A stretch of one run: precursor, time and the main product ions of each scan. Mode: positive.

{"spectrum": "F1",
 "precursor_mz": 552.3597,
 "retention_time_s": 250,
 "msms": [[83.061, 5], [86.098, 34], [110.073, 100], [156.079, 5], [178.137, 7], [223.159, 7], [251.154, 6], [269.165, 19], [393.267, 5], [421.263, 7], [552.358, 51]]}

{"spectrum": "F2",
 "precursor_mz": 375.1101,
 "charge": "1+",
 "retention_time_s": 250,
 "msms": [[61.012, 20], [70.066, 7], [75.027, 3], [85.030, 7], [86.098, 6], [87.028, 26], [105.002, 3], [105.038, 4], [116.073, 10], [133.034, 59], [149.073, 21], [243.084, 31], [281.099, 4], [375.109, 100]]}

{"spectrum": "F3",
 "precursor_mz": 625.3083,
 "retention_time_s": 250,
 "msms": [[70.066, 89], [86.098, 4], [120.083, 100], [162.094, 4], [187.111, 73], [207.116, 7], [217.100, 14], [235.111, 5], [274.123, 8], [292.133, 7], [411.208, 21], [439.204, 11], [625.306, 5]]}

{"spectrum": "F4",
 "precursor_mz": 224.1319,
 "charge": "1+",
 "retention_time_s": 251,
 "msms": [[58.066, 18], [60.082, 8], [71.050, 4], [79.055, 23], [91.056, 20], [93.071, 68], [95.050, 5], [105.046, 5], [113.965, 5], [119.051, 8], [121.067, 25], [126.024, 4], [155.977, 5], [165.057, 42], [200.975, 5], [224.131, 100]]}

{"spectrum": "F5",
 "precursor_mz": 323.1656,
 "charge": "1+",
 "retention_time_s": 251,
 "msms": [[96.082, 6], [124.078, 40], [136.078, 48], [164.073, 100], [182.084, 82]]}

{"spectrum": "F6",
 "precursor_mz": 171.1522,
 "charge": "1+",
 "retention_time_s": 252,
 "msms": [[55.055, 36], [69.071, 9], [72.045, 100], [79.055, 4], [83.087, 40], [86.098, 6], [89.072, 78], [93.071, 12], [107.087, 7], [111.082, 23], [125.098, 19], [148.979, 10], [153.093, 8], [171.152, 96]]}

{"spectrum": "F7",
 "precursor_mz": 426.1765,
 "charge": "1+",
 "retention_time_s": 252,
 "msms": [[68.891, 3], [70.066, 11], [86.097, 4], [95.004, 3], [106.067, 15], [120.082, 9], [122.098, 4], [124.078, 4], [132.083, 8], [134.836, 3], [136.078, 7], [145.886, 3], [147.094, 15], [148.078, 42], [161.109, 4], [166.088, 10], [175.089, 4], [176.074, 3], [193.100, 18], [205.100, 33], [213.010, 3], [219.116, 8], [220.123, 19], [221.131, 13], [273.094, 20], [273.163, 10], [301.090, 20], [301.159, 26], [302.097, 52], [328.182, 3], [426.175, 100]]}

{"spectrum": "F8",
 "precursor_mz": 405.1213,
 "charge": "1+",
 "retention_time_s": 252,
 "msms": [[61.012, 23], [70.066, 12], [74.991, 3], [85.030, 8], [86.098, 7], [87.028, 36], [105.002, 4], [106.066, 6], [110.073, 5], [116.072, 3], [120.082, 3], [133.034, 65], [161.062, 6], [161.073, 20], [179.084, 4], [203.073, 6], [209.078, 3], [273.094, 34], [311.112, 4], [405.120, 100]]}

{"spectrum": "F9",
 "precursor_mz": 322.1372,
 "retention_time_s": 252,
 "msms": [[55.055, 4], [67.055, 6], [81.071, 26], [93.071, 8], [95.087, 7], [105.072, 7], [107.087, 22], [109.067, 14], [109.103, 13], [123.083, 6], [123.119, 12], [126.024, 34], [127.077, 9], [133.103, 20], [151.114, 100], [179.109, 93], [182.084, 4], [304.126, 37], [322.137, 12]]}

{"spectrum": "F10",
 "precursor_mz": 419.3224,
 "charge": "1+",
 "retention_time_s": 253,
 "msms": [[57.071, 50], [71.087, 98], [85.102, 53], [86.098, 8], [121.030, 5], [127.150, 6], [149.026, 100]]}

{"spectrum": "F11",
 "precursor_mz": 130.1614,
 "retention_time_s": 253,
 "msms": [[57.071, 6], [74.025, 18], [74.097, 8], [84.046, 8], [84.082, 9], [85.066, 3], [86.098, 2], [87.005, 14], [88.113, 56], [102.093, 3], [130.161, 100]]}

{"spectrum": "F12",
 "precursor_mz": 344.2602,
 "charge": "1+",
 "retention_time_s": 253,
 "msms": [[55.055, 6], [72.082, 52], [86.098, 100], [185.167, 44], [199.184, 7], [213.163, 32], [227.179, 7], [245.189, 6]]}

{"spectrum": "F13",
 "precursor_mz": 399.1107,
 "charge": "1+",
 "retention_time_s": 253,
 "msms": [[58.996, 5], [61.012, 30], [70.066, 10], [75.027, 3], [85.030, 9], [86.098, 6], [87.028, 41], [98.061, 4], [105.002, 5], [116.072, 5], [124.077, 4], [133.034, 77], [135.057, 13], [142.108, 3], [267.084, 39], [399.109, 100]]}

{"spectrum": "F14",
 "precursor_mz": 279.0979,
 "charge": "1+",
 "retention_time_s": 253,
 "msms": [[57.071, 6], [67.055, 9], [72.082, 5], [81.071, 12], [86.098, 10], [95.087, 4], [120.083, 26], [149.026, 95], [173.054, 6], [201.049, 31], [219.060, 46], [279.097, 100]]}

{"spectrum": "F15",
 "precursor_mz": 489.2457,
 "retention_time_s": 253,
 "msms": [[70.066, 100], [80.051, 5], [84.082, 4], [86.098, 9], [140.073, 6], [185.095, 12], [229.158, 65]]}

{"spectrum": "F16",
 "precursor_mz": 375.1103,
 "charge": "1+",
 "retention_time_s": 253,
 "msms": [[61.012, 33], [70.066, 8], [72.082, 4], [81.071, 5], [85.030, 6], [86.098, 16], [87.028, 38], [96.931, 4], [103.969, 3], [105.002, 4], [116.072, 12], [132.104, 3], [133.034, 76], [149.073, 29], [188.073, 7], [195.079, 7], [197.079, 4], [243.083, 30], [243.134, 4], [281.100, 10], [289.965, 4], [375.109, 100]]}

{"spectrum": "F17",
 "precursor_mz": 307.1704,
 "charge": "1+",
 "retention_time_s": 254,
 "msms": [[124.078, 8], [126.093, 6], [136.078, 54], [138.093, 51], [152.073, 14], [164.073, 100], [170.083, 6], [182.084, 26], [289.159, 5], [307.169, 9]]}

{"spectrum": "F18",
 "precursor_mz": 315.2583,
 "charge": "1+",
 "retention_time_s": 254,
 "msms": [[55.055, 8], [59.050, 5], [67.055, 12], [69.071, 32], [70.066, 6], [79.055, 12], [81.071, 26], [83.050, 9], [93.071, 22], [95.087, 10], [97.066, 9], [97.103, 15], [111.119, 7], [121.103, 59], [131.088, 10], [133.067, 15], [139.114, 56], [148.079, 10], [149.098, 8], [167.110, 7], [185.120, 6], [203.131, 100], [234.152, 20], [259.194, 44]]}

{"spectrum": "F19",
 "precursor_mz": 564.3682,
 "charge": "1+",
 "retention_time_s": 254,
 "msms": [[70.066, 13], [72.082, 4], [86.098, 12], [87.045, 16], [89.061, 100], [95.898, 5], [120.082, 8], [133.088, 61], [177.115, 31], [221.141, 8], [301.036, 5], [364.907, 5], [547.340, 18], [564.362, 6]]}

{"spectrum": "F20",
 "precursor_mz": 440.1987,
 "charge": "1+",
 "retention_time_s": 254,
 "msms": [[70.066, 26], [72.082, 12], [74.016, 5], [78.901, 7], [86.098, 20], [91.055, 6], [93.071, 7], [110.073, 12], [116.072, 8], [121.067, 8], [129.876, 7], [136.078, 11], [149.062, 11], [161.062, 100], [164.073, 16], [167.073, 25], [175.078, 10], [177.058, 11], [180.081, 8], [187.191, 6], [192.081, 12], [195.069, 8], [203.073, 57], [209.083, 9], [221.083, 39], [233.084, 17], [259.149, 18], [259.907, 7], [315.129, 10], [335.795, 7], [348.821, 8], [357.139, 29], [415.776, 7]]}

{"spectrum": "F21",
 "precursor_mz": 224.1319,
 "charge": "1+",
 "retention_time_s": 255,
 "msms": [[58.066, 13], [60.082, 8], [79.055, 18], [91.056, 18], [93.071, 65], [95.051, 5], [105.047, 3], [113.965, 4], [119.051, 9], [121.067, 17], [155.977, 3], [159.971, 4], [165.057, 39], [200.975, 3], [224.131, 100]]}

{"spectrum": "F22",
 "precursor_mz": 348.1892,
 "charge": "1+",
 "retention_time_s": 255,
 "msms": [[69.071, 14], [71.050, 27], [79.056, 8], [81.071, 19], [86.097, 13], [88.041, 26], [93.071, 18], [95.087, 17], [97.066, 9], [105.072, 8], [107.087, 32], [109.103, 29], [111.046, 8], [119.087, 11], [121.103, 17], [125.098, 19], [126.024, 28], [133.103, 8], [135.082, 8], [135.118, 8], [137.098, 36], [141.822, 9], [145.104, 9], [147.070, 28], [161.086, 9], [162.061, 14], [162.094, 56], [163.114, 9], [169.089, 14], [177.167, 13], [190.125, 100], [205.162, 30], [223.172, 98], [266.126, 65], [300.094, 16], [348.189, 91]]}

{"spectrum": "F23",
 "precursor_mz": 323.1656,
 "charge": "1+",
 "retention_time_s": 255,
 "msms": [[96.082, 7], [124.078, 41], [136.078, 51], [164.073, 100], [182.084, 81]]}

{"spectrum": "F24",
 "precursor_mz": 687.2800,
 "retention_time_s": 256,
 "msms": [[70.066, 14], [72.082, 4], [86.098, 11], [110.073, 6], [120.083, 14], [136.078, 28], [164.073, 23], [180.104, 6], [211.126, 11], [225.142, 5], [271.111, 5], [283.148, 4], [343.170, 100], [438.209, 6], [464.221, 8], [466.241, 20], [563.290, 11], [589.309, 30], [687.278, 36]]}

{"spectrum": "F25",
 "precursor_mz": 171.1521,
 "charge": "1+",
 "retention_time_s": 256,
 "msms": [[55.055, 27], [69.071, 8], [72.046, 100], [72.082, 5], [79.055, 6], [83.087, 37], [89.072, 87], [89.941, 5], [93.071, 10], [100.114, 6], [107.087, 7], [107.952, 5], [111.082, 24], [125.098, 17], [148.979, 8], [153.093, 5], [171.152, 96]]}

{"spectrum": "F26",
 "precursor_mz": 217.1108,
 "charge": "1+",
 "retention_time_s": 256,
 "msms": [[55.055, 33], [72.082, 6], [83.050, 53], [87.045, 5], [89.061, 18], [101.061, 25], [111.046, 99], [113.061, 6], [127.077, 9], [129.057, 18], [155.073, 100], [173.083, 97], [199.100, 12], [217.110, 92]]}

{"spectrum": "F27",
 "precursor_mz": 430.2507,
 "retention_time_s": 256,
 "msms": [[55.019, 6], [67.055, 5], [70.066, 6], [72.082, 5], [81.071, 23], [84.082, 21], [86.098, 15], [87.045, 4], [95.087, 6], [99.046, 35], [102.093, 20], [115.041, 33], [123.119, 31], [159.068, 40], [176.094, 4], [216.126, 100], [238.077, 4], [242.142, 5], [430.250, 70]]}

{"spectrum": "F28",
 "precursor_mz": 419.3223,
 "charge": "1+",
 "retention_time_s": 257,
 "msms": [[57.071, 52], [70.066, 6], [71.087, 93], [85.102, 55], [86.098, 6], [121.030, 5], [127.150, 10], [149.026, 100]]}

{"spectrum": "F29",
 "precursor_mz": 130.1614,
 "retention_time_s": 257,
 "msms": [[57.071, 6], [74.025, 15], [74.097, 8], [84.046, 6], [84.082, 10], [85.066, 3], [86.098, 2], [87.005, 6], [88.113, 55], [130.161, 100]]}

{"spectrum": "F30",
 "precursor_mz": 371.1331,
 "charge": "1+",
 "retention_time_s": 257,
 "msms": [[106.067, 7], [148.078, 23], [166.089, 100], [273.164, 5], [291.174, 16]]}

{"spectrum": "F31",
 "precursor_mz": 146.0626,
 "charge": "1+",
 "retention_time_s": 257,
 "msms": [[91.056, 12], [118.067, 100], [123.966, 5], [146.062, 34]]}

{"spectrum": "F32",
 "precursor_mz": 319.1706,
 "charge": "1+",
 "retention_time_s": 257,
 "msms": [[55.019, 6], [67.055, 5], [81.071, 7], [96.082, 8], [108.083, 17], [124.078, 50], [134.062, 6], [136.078, 24], [148.078, 7], [150.094, 100], [152.073, 15], [164.074, 6], [166.089, 14], [178.089, 18], [194.084, 27], [195.092, 34], [196.100, 37], [198.082, 11], [212.097, 6], [213.106, 17], [225.069, 7], [226.077, 32], [227.120, 6], [228.105, 6], [229.101, 13], [240.092, 8], [241.100, 84], [255.117, 15], [256.100, 41], [259.148, 5], [283.112, 83], [291.175, 5], [301.123, 38], [301.159, 39], [302.108, 21], [319.170, 100]]}

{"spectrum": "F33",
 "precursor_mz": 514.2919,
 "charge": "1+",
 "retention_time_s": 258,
 "msms": [[55.055, 16], [70.066, 10], [81.071, 5], [86.098, 6], [91.056, 4], [93.071, 6], [95.087, 8], [105.071, 7], [108.013, 7], [119.087, 5], [121.103, 4], [126.024, 100], [131.088, 6], [143.088, 7], [145.103, 6], [155.087, 5], [157.104, 7], [169.104, 7], [183.119, 5], [199.151, 5], [208.067, 47], [209.135, 9], [211.151, 15], [225.167, 5], [252.191, 5], [253.162, 7], [261.168, 8], [270.201, 9], [317.232, 8], [335.242, 69], [353.253, 7], [460.258, 36], [478.267, 18]]}

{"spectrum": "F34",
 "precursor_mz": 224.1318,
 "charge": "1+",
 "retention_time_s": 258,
 "msms": [[58.066, 14], [60.082, 10], [79.055, 25], [91.056, 17], [93.071, 73], [95.051, 4], [103.056, 4], [105.046, 5], [113.966, 4], [119.051, 8], [121.067, 25], [155.977, 3], [159.972, 4], [165.057, 43], [177.959, 3], [200.976, 5], [206.085, 5], [224.131, 100]]}

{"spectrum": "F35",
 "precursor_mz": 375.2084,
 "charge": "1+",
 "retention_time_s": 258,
 "msms": [[61.012, 13], [72.082, 5], [75.027, 4], [81.071, 7], [85.041, 37], [86.098, 21], [87.028, 21], [116.072, 6], [124.078, 7], [130.067, 12], [132.083, 100], [132.104, 7], [133.034, 50], [144.083, 7], [149.073, 17], [158.087, 7], [159.094, 30], [169.078, 17], [170.063, 18], [171.094, 17], [187.089, 51], [198.106, 5], [199.090, 8], [216.116, 59], [243.083, 29], [244.112, 70]]}

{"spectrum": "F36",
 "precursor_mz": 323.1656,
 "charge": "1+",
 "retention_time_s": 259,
 "msms": [[96.082, 7], [124.078, 48], [136.078, 52], [164.073, 100], [182.084, 85]]}

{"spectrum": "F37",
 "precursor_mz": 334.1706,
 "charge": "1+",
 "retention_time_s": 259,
 "msms": [[105.071, 6], [107.051, 49], [133.067, 64], [145.067, 19], [161.062, 13], [179.072, 6], [187.078, 13], [205.089, 12], [239.110, 6], [263.110, 13], [281.121, 100], [299.132, 4]]}

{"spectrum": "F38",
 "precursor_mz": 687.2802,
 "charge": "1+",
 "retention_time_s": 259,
 "msms": [[70.066, 8], [86.098, 11], [120.082, 7], [136.078, 19], [164.073, 19], [180.105, 5], [211.126, 4], [225.142, 5], [271.112, 4], [283.151, 5], [343.170, 100], [438.209, 8], [464.223, 7], [466.242, 14], [563.291, 14], [589.310, 22], [687.277, 36]]}

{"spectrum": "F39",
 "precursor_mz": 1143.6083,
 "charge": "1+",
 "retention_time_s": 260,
 "msms": [[70.066, 100], [72.082, 26], [84.046, 9], [86.098, 26], [102.056, 12], [127.089, 27], [155.084, 64], [186.127, 8], [187.075, 5], [197.131, 7], [256.133, 9], [284.128, 54], [369.216, 7], [397.214, 13], [496.285, 5], [610.326, 4], [625.327, 5], [709.396, 4], [930.490, 12]]}

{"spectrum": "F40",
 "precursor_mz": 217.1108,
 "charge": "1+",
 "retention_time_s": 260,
 "msms": [[55.055, 38], [59.050, 6], [65.951, 6], [72.082, 13], [83.050, 49], [86.098, 9], [89.061, 17], [101.061, 26], [111.046, 98], [127.077, 8], [129.057, 15], [131.145, 6], [155.073, 100], [161.830, 7], [173.083, 94], [199.099, 11], [217.110, 87]]}

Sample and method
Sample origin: Mus musculus
MS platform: Q Exactive
Data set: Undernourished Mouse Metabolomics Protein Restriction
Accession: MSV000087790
